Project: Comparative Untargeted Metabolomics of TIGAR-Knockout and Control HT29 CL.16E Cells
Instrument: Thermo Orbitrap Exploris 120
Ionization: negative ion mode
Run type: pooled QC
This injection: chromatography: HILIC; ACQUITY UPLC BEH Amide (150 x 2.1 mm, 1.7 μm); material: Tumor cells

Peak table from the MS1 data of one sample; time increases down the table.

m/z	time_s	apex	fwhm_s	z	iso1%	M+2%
85.0295	357	9.2e5	10	-	-	-
129.0194	357	8.5e5	9	-	-	-
840.0449	357	1.0e6	2	1	29	-
172.9579	357	8.4e5	9	-	-	-
74.1186	357	5.5e5	1	-	-	-
349.0536	357	5.2e5	3	-	-	-
164.9553	357	2.2e6	1	-	-	-
620.0201	357	1.1e6	2	1	16	-
309.5065	357	1.0e6	2	-	-	-
74.3403	358	5.5e5	1	-	-	-
119.0170	358	6.7e6	2	-	-	-
361.9956	358	1.1e6	3	1	10	52
333.5305	358	1.1e6	3	-	-	-
296.0635	358	7.3e5	3	-	-	-
333.0287	358	5.7e6	3	-	-	-
304.0610	358	4.6e6	4	-	-	-
670.0623	358	4.4e6	3	-	-	-
765.0411	358	3.0e6	3	1	34	47
272.0889	358	2.9e6	3	1	11	-
334.0263	358	2.6e6	3	2	27	-
671.0557	358	2.3e6	3	1	39	29
306.0766	358	2.0e6	4	1	14	-
338.0488	358	1.4e6	3	1	13	15
74.1187	358	1.4e6	3	-	-	-
667.5651	358	1.1e6	2	-	-	-
128.0353	358	1.1e6	3	-	-	-
668.5629	358	8.3e5	2	1	41	-
688.0930	358	7.2e5	2	2	45	-
306.0666	359	2.4e6	3	2	24	-
95.9802	359	1.2e6	25	-	-	-
689.0465	359	8.2e5	3	1	33	40
639.1045	359	7.9e5	2	2	46	-
649.1013	359	6.2e5	4	-	-	-
254.0783	359	6.0e5	3	-	-	-
709.1217	359	3.7e6	4	1	26	8
480.9818	359	1.2e6	4	1	13	-
198.0327	359	9.7e5	9	-	-	-
633.1267	359	3.4e6	4	1	28	9
731.1046	359	8.4e5	5	1	31	-
502.9512	359	8.4e5	3	1	23	-
74.0247	359	6.3e5	16	-	-	-
280.1039	359	5.1e5	8	-	-	-
334.1257	360	9.6e5	7	-	-	-
441.0328	360	7.7e5	4	-	-	-
192.0231	360	2.1e6	3	-	-	-
112.0516	360	1.8e6	1	-	-	-
183.9675	360	1.4e6	2	-	-	-
154.9474	360	1.1e6	10	-	-	-
489.9934	361	7.2e5	3	1	16	-
511.9629	361	5.1e5	3	1	23	-
308.9783	361	7.9e5	3	-	-	-
211.0014	361	7.2e5	4	-	-	-
119.0170	361	6.7e6	3	-	-	-
173.0092	361	2.0e6	5	-	-	-
87.0087	361	1.4e6	10	-	-	-
154.9474	361	1.1e6	4	-	-	-
192.0231	362	2.6e6	4	-	-	-
195.9059	362	8.2e5	3	1	13	-
112.0121	362	7.5e5	9	-	-	-
196.9943	362	6.1e5	14	-	-	-
178.8843	362	5.1e5	4	-	-	-
194.9058	362	5.2e6	2	-	-	-
312.8911	362	1.6e6	4	-	-	-
374.8463	362	1.2e6	4	1	17	-
252.9243	363	1.3e6	4	-	-	-
158.9253	363	5.5e5	5	-	-	-
234.9137	363	4.9e6	4	-	-	-
254.9133	363	3.5e6	4	-	-	-
274.8723	363	1.6e6	4	-	-	-
218.9465	363	1.2e6	4	-	-	-
334.8798	363	1.1e6	3	-	-	-
294.8805	363	1.1e6	4	-	-	-
137.9406	363	9.8e5	2	-	-	-
174.9469	363	4.8e6	5	-	-	-
236.9027	363	4.3e6	4	-	-	-
176.9360	363	3.0e6	4	-	-	-
196.8949	363	3.0e6	4	-	-	-
314.8802	363	2.5e6	4	-	-	-
135.9451	363	2.3e6	4	-	-	-
296.8695	363	2.0e6	4	-	-	-
194.9465	363	1.9e6	5	-	-	-
272.8832	363	9.5e5	4	-	-	-
116.9286	363	8.6e5	5	-	-	-
394.8460	363	5.2e5	3	-	-	-
339.1993	363	6.0e5	5	1	26	-
95.9802	364	1.1e6	6	-	-	-
418.0055	364	5.1e5	3	-	-	-
119.0170	364	6.5e6	2	-	-	-
647.9168	364	6.3e5	2	1	18	-
179.0561	364	8.8e5	20	-	-	-
723.9116	364	8.5e5	2	1	26	-
625.9346	364	6.0e6	2	1	23	12
164.9550	364	2.5e6	9	-	-	-
402.0105	364	1.8e6	2	1	10	-
549.9398	364	1.2e6	2	1	25	-
168.0429	364	1.2e6	1	-	-	-
112.0517	365	2.1e6	6	-	-	-
576.9460	365	1.4e6	2	2	46	-
312.4638	365	9.8e5	3	2	27	-
587.9788	365	5.5e5	3	-	-	-
545.9684	365	5.1e6	3	1	24	13
528.4585	365	3.8e6	2	1	30	-
573.9634	365	1.7e6	3	1	24	15
781.4556	365	1.3e6	2	2	59	-
558.9110	365	9.2e5	2	-	-	-
668.4794	365	7.8e5	2	1	41	-
792.4408	365	7.0e5	1	2	54	-
787.0314	365	6.9e5	2	1	23	-
562.9060	365	5.8e5	2	-	-	-
883.9738	365	5.6e5	2	2	93	-
570.9638	365	4.4e6	4	1	23	17
809.0006	365	2.5e6	3	1	32	16
202.0788	365	2.4e6	5	-	-	-
543.9345	365	9.1e5	3	-	-	-
872.9886	365	8.0e5	2	1	59	-
466.0019	365	6.9e5	4	1	21	-
264.4740	365	4.6e6	3	1	5	-
410.9135	365	3.9e6	3	1	15	14
284.9782	365	3.6e6	3	2	25	-
619.4907	365	2.2e6	2	2	52	-
802.5573	365	1.1e6	2	2	64	-
203.0866	365	8.9e5	4	-	-	-
285.9768	365	5.9e5	2	2	35	-
851.5456	365	5.3e5	2	2	54	-
894.0896	366	6.7e6	3	-	-	-
872.1204	366	3.4e6	3	1	24	9
700.0392	366	1.7e6	2	2	49	-
896.0893	366	1.2e6	3	1	27	-
883.1053	366	9.3e5	2	1	38	-
711.5249	366	8.5e5	2	1	25	-
355.0076	366	6.7e5	3	2	25	-
164.9553	366	2.3e6	2	1	7	-
791.5724	366	1.3e6	2	2	61	-
992.0662	366	8.7e5	3	1	48	-
123.9931	366	7.7e5	6	-	-	-
894.5914	366	5.9e5	2	-	-	-
812.6739	366	5.7e5	3	1	60	-
225.0646	367	4.1e6	5	1	7	-
646.1677	367	3.5e6	5	1	20	5
122.9853	367	2.9e6	2	-	-	-
895.0917	367	2.5e6	3	-	-	-
463.1014	367	2.4e6	6	-	-	-
710.1556	367	1.1e6	3	2	51	-
618.6226	367	8.2e5	3	-	-	-
801.6890	367	8.0e5	3	-	-	-
904.2065	367	6.0e5	3	2	75	-
449.1069	367	5.1e5	5	-	-	-
731.2570	367	4.8e6	4	1	23	6
427.1249	367	1.4e6	5	-	-	-
914.3229	367	1.3e6	3	1	27	12
278.0467	367	1.2e6	5	-	-	-
489.1172	367	7.9e5	4	1	14	-
1012.2991	367	5.1e5	5	1	36	-
445.0908	367	2.7e6	4	-	-	-
591.1968	367	2.7e6	4	1	16	-
306.0516	367	2.3e6	4	1	8	-
365.1243	367	2.0e6	5	1	14	-
112.0517	367	1.9e6	3	-	-	-
228.0643	367	1.8e6	5	-	-	-
774.2627	367	9.1e5	4	1	34	-
594.1963	367	7.1e5	4	-	-	-
152.0118	367	6.8e5	6	-	-	-
114.0561	367	5.9e5	35	-	-	-
122.9853	367	2.8e6	5	-	-	-
95.9618	368	1.4e6	6	-	-	-
245.0625	368	9.6e5	5	1	22	-
115.0037	368	5.3e5	8	-	-	-
119.0170	368	6.4e6	4	-	-	-
829.2337	368	1.6e6	5	1	22	-
461.1124	368	8.9e5	5	-	-	-
644.1787	368	8.4e5	6	-	-	-
302.0831	368	6.5e5	6	-	-	-
485.1489	368	5.2e5	5	-	-	-
827.2451	368	5.2e5	4	1	28	-
164.9553	368	2.3e6	2	-	-	-
387.1169	368	2.2e6	5	1	14	-
112.9611	368	2.0e6	54	-	-	-
98.9738	369	5.6e5	4	-	-	-
111.0088	370	5.9e6	6	-	-	-
119.0170	370	6.2e6	1	-	-	-
133.0143	370	1.6e6	8	-	-	-
112.0517	371	1.7e6	6	-	-	-
183.9675	371	1.5e6	7	1	10	-
306.0766	371	5.2e5	6	-	-	-
154.9751	371	9.6e5	3	-	-	-
176.9359	372	1.0e6	3	-	-	-
192.0231	373	1.1e6	49	-	-	-
678.0122	373	6.1e5	3	1	24	14
136.9645	373	2.1e6	13	-	-	-
246.9695	373	6.7e5	3	2	18	-
494.9461	373	3.5e6	3	1	18	15
176.9359	373	1.1e6	2	-	-	-
521.9834	373	8.6e5	5	-	-	-
472.9767	374	4.0e6	3	1	11	4
666.0275	374	1.5e6	2	1	16	-
414.9796	374	5.5e5	3	1	22	-
111.0200	374	5.2e6	1	1	5	-
392.9029	374	4.3e6	4	1	15	14
687.9966	374	3.3e6	3	1	27	16
135.9451	374	1.4e6	2	-	-	-
